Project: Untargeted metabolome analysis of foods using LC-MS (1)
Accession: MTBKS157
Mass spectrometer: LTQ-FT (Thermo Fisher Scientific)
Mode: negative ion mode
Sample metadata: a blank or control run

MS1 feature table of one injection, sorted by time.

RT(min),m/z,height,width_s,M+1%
105.15,502.219,3.9e3,10,-
105.15,1133.371,3.7e3,6,-
105.15,987.439,3.7e3,14,-
105.15,830.551,3.7e3,12,-
105.15,732.639,3.7e3,14,-
105.15,1104.845,3.6e3,23,-
105.15,320.809,3.5e3,12,-
105.15,1136.448,3.5e3,12,-
105.15,611.609,3.5e3,17,43
105.15,1062.521,3.5e3,17,72
105.15,959.514,3.5e3,12,-
105.15,864.537,3.5e3,12,-
105.15,480.494,3.4e3,22,-
105.15,697.648,3.3e3,12,-
105.15,916.516,3.3e3,11,-
105.15,887.515,3.3e3,12,-
105.15,560.762,3.3e3,22,-
105.15,463.716,3.2e3,8,-
105.15,718.606,3.2e3,10,-
105.15,904.479,3.1e3,14,-
105.15,1196.342,3.1e3,17,-
105.15,840.151,3.1e3,19,-
105.15,261.851,3.0e3,12,-
105.15,1179.379,3.0e3,12,-
105.15,804.569,2.9e3,19,-
105.15,751.777,2.9e3,19,-
105.15,815.584,2.9e3,11,-
105.15,1129.420,2.9e3,19,-
105.15,481.781,2.9e3,19,-
105.15,1395.243,2.9e3,10,-
105.15,332.868,2.7e3,14,-
105.15,353.849,2.7e3,27,-
105.15,758.547,2.6e3,10,-
105.15,613.833,2.6e3,11,-
105.15,450.507,2.5e3,25,-
105.15,448.262,2.5e3,17,-
105.15,516.235,2.5e3,22,-
105.15,750.993,2.5e3,22,-
105.15,480.173,2.4e3,25,-
105.15,686.616,2.3e3,12,-
